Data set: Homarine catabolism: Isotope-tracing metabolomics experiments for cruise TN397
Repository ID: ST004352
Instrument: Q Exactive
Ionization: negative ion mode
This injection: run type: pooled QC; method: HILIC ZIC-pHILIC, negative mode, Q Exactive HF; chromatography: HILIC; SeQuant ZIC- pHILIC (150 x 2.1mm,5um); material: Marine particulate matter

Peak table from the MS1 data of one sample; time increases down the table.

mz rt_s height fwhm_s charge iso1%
66.0085 925 1.4e5 4 - -
131.0354 925 1.4e5 5 - -
134.0350 925 1.4e5 6 - -
110.0349 925 1.3e5 5 - -
107.0240 925 1.2e5 6 - -
93.0083 925 1.1e5 5 - -
121.0397 925 1.0e5 4 - -
108.0193 925 9.5e4 5 - -
65.9974 925 6.3e4 10 - -
149.0461 925 6.0e4 8 - -
69.0082 925 4.6e4 12 - -
137.0347 925 4.4e4 26 - -
110.0238 925 3.7e4 14 - -
132.0558 926 3.8e5 4 - -
145.0511 926 2.0e5 8 - -
105.0447 926 1.9e5 4 - -
148.0508 926 1.9e5 5 - -
120.0557 926 1.9e5 4 - -
136.0507 926 1.7e5 5 - -
130.0401 926 1.5e5 4 - -
163.0618 926 1.5e5 5 - -
76.9869 926 1.5e5 5 - -
123.0554 926 1.5e5 5 - -
118.0400 926 1.3e5 5 - -
133.0509 926 1.2e5 5 - -
90.0087 926 1.2e5 6 - -
121.0509 926 1.2e5 7 - -
157.0511 926 9.7e4 8 - -
171.0669 926 8.7e4 6 - -
162.0666 926 8.5e4 5 - -
150.0665 926 8.5e4 9 - -
96.0557 926 7.8e4 6 - -
138.0663 926 5.5e4 6 - -
177.0775 926 5.4e4 6 - -
175.0617 926 5.3e4 7 - -
186.0780 926 4.4e4 7 - -
123.0190 926 3.8e4 8 - -
93.0002 929 7.4e4 11 - -
252.9212 929 4.9e4 19 - -
176.9320 930 6.2e4 47 - -
173.0086 930 4.7e4 10 - -
61.0266 931 5.7e4 9 - -
194.9303 933 1.0e5 29 - -
151.0393 933 3.7e4 51 - -
106.0400 934 3.5e5 7 - -
175.0242 939 2.2e5 11 - -
61.0270 939 8.5e4 6 - -
226.9079 943 3.8e4 7 - -
61.0431 943 3.7e4 7 - -
240.8709 944 1.0e5 21 - -
239.8715 944 5.2e4 23 - -
237.8711 945 8.1e4 19 - -
238.8700 945 6.9e4 19 - -
236.8702 945 5.3e4 17 - -
242.8728 947 4.7e4 22 - -
234.8721 948 7.5e4 16 - -
162.8927 948 4.6e4 18 - -
133.0510 949 3.7e4 11 - -
211.9119 951 5.0e4 15 - -
132.9834 954 3.5e5 33 - -
61.0270 955 7.9e4 26 - -
215.0095 956 4.7e4 55 - -
61.0369 957 6.5e4 11 - -
194.9055 958 1.6e5 82 - -
135.9442 958 1.6e5 56 - -
92.9588 958 7.3e4 137 - -
68.0243 958 7.0e4 12 - -
93.0196 958 6.5e4 14 - -
112.0142 958 6.0e4 23 - -
96.9837 959 3.9e4 23 - -
61.1154 961 2.0e5 25 - -
128.0092 961 4.3e4 23 - -
61.0431 962 3.9e4 16 - -
61.0176 963 2.7e5 4 - -
166.0536 963 1.5e5 202 - -
122.0344 963 1.2e5 7 - -
100.0030 964 7.4e4 8 - -
103.0390 964 4.5e4 94 - -
148.1124 964 3.9e4 16 - -
61.0012 965 3.6e5 4 - -
172.9574 965 7.1e4 9 - -
96.0080 965 6.3e4 23 - -
157.0113 965 6.0e4 95 - -
212.2360 965 5.7e4 19 - -
283.6374 965 4.6e4 100 - -
122.0350 966 4.3e5 4 - -
81.0447 966 4.1e5 5 - -
120.0557 966 3.9e5 8 - -
82.0287 966 3.8e5 14 - -
95.0240 966 3.7e5 13 - -
66.0086 966 3.4e5 5 - -
131.0354 966 3.3e5 7 - -
105.0448 966 3.2e5 9 - -
134.0350 966 3.2e5 4 - -
130.0401 966 3.1e5 7 - -
121.0510 966 3.1e5 12 - -
86.0236 966 3.0e5 16 - -
107.0240 966 2.9e5 5 - -
163.0618 966 2.9e5 5 - -
118.0400 966 2.9e5 7 - -
123.0554 966 2.8e5 12 - -
133.0510 966 2.8e5 7 - -
111.0553 966 2.7e5 14 - -
124.0506 966 2.7e5 17 - -
97.0396 966 2.6e5 13 - -
150.0665 966 2.3e5 17 - -
99.0189 966 2.2e5 21 - -
159.0669 966 2.2e5 7 - -
65.9974 966 2.2e5 5 - -
93.0083 966 2.1e5 8 - -
108.0193 966 2.0e5 12 - -
175.0619 966 1.8e5 7 - -
138.0664 966 1.8e5 12 - -
121.0398 966 1.8e5 7 - -
210.0593 966 1.7e5 11 - -
149.0461 966 1.7e5 8 - -
67.0289 966 1.7e5 6 - -
69.0083 966 1.6e5 8 - -
111.0189 966 1.6e5 5 - -
147.0668 966 1.5e5 10 - -
186.0780 966 1.4e5 8 - -
125.0347 966 1.3e5 15 - -
116.0245 966 1.3e5 6 - -
84.0192 966 1.3e5 5 - -
177.0776 966 1.3e5 17 - -
137.0348 966 1.2e5 9 - -
96.0556 966 1.2e5 14 - -
113.0346 966 1.2e5 15 - -
189.0777 966 1.1e5 18 - -
161.0461 966 1.0e5 18 - -
89.0134 966 9.9e4 6 - -
152.0457 966 9.9e4 8 - -
94.0288 966 9.7e4 9 - -
98.0349 966 9.4e4 12 - -
187.0620 966 8.5e4 18 - -
108.0557 966 8.2e4 16 - -
135.0555 966 8.0e4 10 - -
123.0190 966 7.7e4 6 - -
138.0301 966 7.0e4 12 - -
134.0715 966 6.9e4 18 - -
120.0193 966 6.9e4 7 - -
140.0457 966 6.9e4 16 - -
127.0503 966 6.8e4 19 - -
161.0825 966 6.1e4 17 - -
135.0667 966 6.0e4 10 - -
110.0237 966 5.7e4 14 - -
172.0068 966 5.2e4 16 - -
112.0393 966 5.2e4 6 - -
72.9919 966 5.0e4 44 - -
116.0343 966 4.9e4 15 - -
212.0177 966 4.1e4 24 - -
228.0698 967 5.1e4 107 - -
61.0269 968 9.0e4 7 - -
143.0705 968 5.1e4 8 - -
115.0139 968 4.2e4 14 - -
134.0350 969 2.1e5 13 - -
199.1701 969 4.4e4 38 - -
61.9969 971 4.2e5 5 - -
76.9868 971 2.7e5 6 - -
214.0804 971 9.7e4 48 - -
104.0243 971 5.7e4 7 - -
137.0460 971 4.0e4 6 - -
110.0349 973 2.9e5 14 - -
84.0192 973 1.1e5 7 - -
114.0186 973 1.1e5 14 - -
61.0267 973 7.6e4 9 - -
160.0623 973 5.2e4 14 - -
112.0394 973 4.1e4 8 - -
61.0173 976 4.2e5 6 - -
71.0127 977 5.6e4 38 - -
80.0107 977 4.4e4 17 - -
61.0023 978 1.3e5 7 - -
131.0354 979 3.7e5 7 - -
90.0086 979 3.3e5 5 - -
130.0401 979 3.1e5 5 - -
122.0349 979 2.8e5 6 - -
157.0512 979 2.2e5 7 - -
171.0669 979 2.2e5 7 - -
160.0509 979 1.4e5 7 - -
162.0666 979 1.3e5 6 - -
89.0134 979 1.2e5 8 - -
144.0559 979 1.2e5 8 - -
119.0241 979 9.9e4 8 - -
172.0622 979 9.4e4 7 - -
173.0826 979 6.8e4 17 - -
135.0554 979 5.9e4 6 - -
226.9103 979 3.8e4 9 - -
162.0779 979 3.8e4 9 - -
100.9845 985 1.1e5 190 - -
92.0243 987 4.2e5 5 - -
68.0130 987 3.5e5 5 - -
82.0287 987 2.8e5 5 - -
132.0558 987 2.4e5 6 - -
136.0507 987 2.3e5 5 - -
145.0511 987 2.1e5 4 - -
148.0509 987 1.8e5 6 - -
66.0085 987 1.7e5 7 - -
105.0447 987 1.6e5 6 - -
120.0557 987 1.6e5 6 - -
163.0618 987 1.4e5 5 - -
107.0240 987 1.3e5 5 - -
131.0354 987 1.2e5 5 - -
130.0401 987 1.1e5 10 - -
150.0664 987 1.1e5 5 - -
93.0083 987 1.0e5 6 - -
175.0620 987 9.1e4 4 - -
138.0665 987 8.2e4 7 - -
90.0087 987 8.2e4 6 - -
67.0289 987 8.0e4 7 - -
159.0669 987 7.6e4 6 - -
72.0080 987 6.5e4 40 - -
96.0557 987 6.4e4 14 - -
152.0458 987 5.4e4 7 - -
116.0244 987 5.3e4 7 - -
162.0667 987 5.1e4 7 - -
171.0668 987 5.0e4 7 - -
112.0393 988 3.8e4 9 - -
88.0029 989 1.2e5 22 - -
146.0715 989 4.0e4 7 - -
61.0368 990 5.9e4 6 - -
165.0403 990 3.8e4 8 - -
61.0015 992 2.1e5 3 - -
125.0346 992 5.6e4 6 - -
82.9598 993 4.0e4 11 - -
115.0390 995 1.3e5 109 - -
140.9647 996 1.0e5 74 - -
172.0067 996 4.6e4 25 - -
61.0175 999 3.3e5 12 - -
211.9121 999 5.6e4 28 - -
212.2355 999 4.0e4 17 - -
102.9876 1000 3.7e4 12 - -
107.0434 1003 4.6e4 8 - -
272.9243 1007 3.7e4 22 - -
214.0810 1008 1.0e5 23 - -
99.9247 1008 5.6e4 25 - -
208.9496 1009 5.4e4 14 - -
215.0095 1009 4.2e4 30 - -
199.1700 1009 4.1e4 23 - -
112.0142 1009 3.8e4 28 - -
61.0270 1010 8.2e4 15 - -
68.0130 1011 3.2e5 9 - -
137.0347 1011 6.6e4 6 - -
61.9982 1013 9.5e4 36 - -
143.0705 1013 4.1e4 17 - -
82.9598 1013 4.0e4 45 - -
92.0243 1014 4.1e5 5 - -
145.0511 1014 3.9e5 5 - -
148.0508 1014 3.0e5 5 - -
131.0354 1014 3.0e5 5 - -
105.0447 1014 2.9e5 5 - -
136.0506 1014 2.8e5 7 - -
120.0557 1014 2.8e5 5 - -
134.0351 1014 2.7e5 5 - -
130.0401 1014 2.7e5 5 - -
122.0349 1014 2.6e5 5 - -
121.0509 1014 2.3e5 5 - -
163.0618 1014 2.2e5 7 - -
95.0240 1014 2.1e5 10 - -
110.0349 1014 2.0e5 6 - -
107.0240 1014 1.8e5 7 - -
150.0665 1014 1.8e5 5 - -
90.0087 1014 1.8e5 5 - -
93.0083 1014 1.7e5 4 - -
124.0507 1014 1.7e5 9 - -
118.0401 1014 1.7e5 5 - -
66.0085 1014 1.6e5 6 - -
123.0554 1014 1.6e5 10 - -
133.0510 1014 1.5e5 5 - -
157.0512 1014 1.4e5 5 - -
171.0670 1014 1.3e5 5 - -
162.0665 1014 1.2e5 5 - -
121.0397 1014 1.2e5 7 - -
147.0668 1014 1.1e5 7 - -
108.0193 1014 1.1e5 12 - -
175.0619 1014 1.1e5 5 - -
149.0461 1014 1.0e5 6 - -
125.0346 1014 9.4e4 9 - -
186.0780 1014 9.3e4 6 - -
138.0665 1014 8.9e4 8 - -
96.0556 1014 8.7e4 7 - -
94.0287 1014 7.4e4 8 - -
108.0557 1014 7.4e4 6 - -
67.0289 1014 6.9e4 6 - -
177.0777 1014 6.9e4 6 - -
69.0082 1014 6.7e4 7 - -
139.0505 1014 6.4e4 4 - -
96.0080 1014 6.4e4 11 - -
123.0190 1014 5.2e4 6 - -
140.0457 1014 5.0e4 8 - -
138.0301 1014 4.9e4 7 - -
152.0458 1014 4.8e4 7 - -
65.0133 1015 2.8e5 8 - -
82.0287 1015 2.4e5 6 - -
81.0447 1015 1.2e5 9 - -
76.9869 1015 1.1e5 6 - -
136.0507 1016 1.9e5 3 - -
92.0495 1016 1.2e5 34 - -
72.9919 1016 6.1e4 21 - -
136.8907 1017 4.0e4 30 - -
117.9277 1019 1.6e5 22 - -
61.0270 1019 8.8e4 12 - -
118.9259 1019 5.3e4 10 - -
114.9330 1021 7.3e4 38 - -
134.8937 1022 1.2e5 54 - -
172.0068 1023 4.2e4 27 - -
94.9632 1024 4.5e4 86 - -
80.0107 1025 3.8e4 17 - -
283.6373 1026 3.8e4 315 - -
214.0803 1027 8.4e4 17 - -
209.0088 1029 2.9e5 11 - -
107.0353 1029 1.4e5 6 - -
165.0187 1029 1.1e5 12 - -
90.0087 1029 3.8e4 7 - -
61.0369 1033 5.4e4 10 - -
256.9466 1035 5.7e4 31 - -
122.0348 1039 1.0e5 8 - -
134.9810 1040 1.5e5 144 - -
99.9247 1041 4.9e4 13 - -
194.9054 1041 2.0e5 12 - -
120.0557 1041 1.3e5 7 - -
134.8937 1041 1.2e5 17 - -
136.8908 1041 3.8e4 20 - -
94.0287 1041 3.8e4 16 - -
91.0290 1042 3.6e5 11 - -
68.0129 1042 3.2e5 4 - -
92.0243 1042 2.7e5 4 - -
132.0558 1042 2.2e5 7 - -
136.0507 1042 2.1e5 4 - -
82.0287 1042 1.6e5 7 - -
81.0447 1042 1.6e5 7 - -
148.0508 1042 1.5e5 7 - -
134.0350 1042 1.3e5 5 - -
107.0240 1042 1.3e5 4 - -
150.0665 1042 1.3e5 5 - -
105.0448 1042 1.2e5 7 - -
131.0354 1042 1.1e5 7 - -
121.0509 1042 1.1e5 8 - -
163.0618 1042 1.0e5 5 - -
133.0510 1042 9.6e4 8 - -
130.0401 1042 9.2e4 8 - -
108.0193 1042 9.1e4 6 - -
93.0083 1042 9.1e4 11 - -
114.9330 1042 9.0e4 10 - -
157.0511 1042 8.9e4 6 - -
159.0668 1042 8.2e4 8 - -
121.0397 1042 7.6e4 7 - -
125.0347 1042 7.4e4 14 - -
171.0670 1042 6.0e4 7 - -
137.0348 1042 6.0e4 14 - -
162.0666 1042 5.7e4 7 - -
175.0619 1042 5.5e4 7 - -
84.0192 1042 5.3e4 7 - -
186.0780 1042 4.9e4 6 - -
72.9919 1042 4.7e4 10 - -
127.0503 1042 4.2e4 7 - -
112.0393 1042 3.9e4 7 - -
117.9276 1044 1.7e5 14 - -
118.9258 1044 4.8e4 11 - -
214.0809 1045 1.0e5 17 - -
211.9116 1045 6.3e4 27 - -
119.0241 1046 4.7e4 8 - -
116.0788 1046 4.3e4 38 - -
133.9842 1047 1.5e5 123 - -
92.0495 1047 1.3e5 30 - -
199.1700 1047 4.0e4 25 - -
61.2216 1047 3.9e4 12 - -
71.0127 1048 6.0e4 51 - -
215.0096 1048 4.3e4 38 - -
132.0558 1051 2.4e5 4 - -
136.9392 1051 1.1e5 5 - -
98.9548 1051 1.0e5 5 - -
113.0233 1051 4.1e4 17 - -
80.0107 1051 4.0e4 14 - -
61.0271 1052 8.1e4 27 - -
132.0558 1055 2.9e5 4 - -
112.9362 1055 1.9e5 12 - -
214.0808 1055 7.2e4 14 - -
71.0127 1055 4.9e4 7 - -
91.0290 1056 4.3e5 7 - -
65.0133 1056 2.9e5 4 - -
92.0243 1056 2.5e5 4 - -
136.0507 1056 2.2e5 4 - -
148.0508 1056 1.7e5 5 - -
122.0349 1056 1.7e5 6 - -
134.0350 1056 1.6e5 5 - -
105.0447 1056 1.4e5 6 - -
110.0349 1056 1.4e5 4 - -
93.0083 1056 1.3e5 5 - -
107.0240 1056 1.2e5 9 - -
121.0397 1056 8.8e4 4 - -
94.0287 1056 6.9e4 21 - -
119.0241 1056 5.8e4 7 - -
84.0192 1056 5.1e4 7 - -
138.0300 1056 3.9e4 15 - -
62.9698 1056 3.8e4 7 - -
212.2356 1058 5.2e4 10 - -
61.9695 1059 4.3e4 9 - -
132.0558 1062 2.8e5 4 - -
120.0557 1062 1.8e5 4 - -
130.0401 1062 1.4e5 8 - -
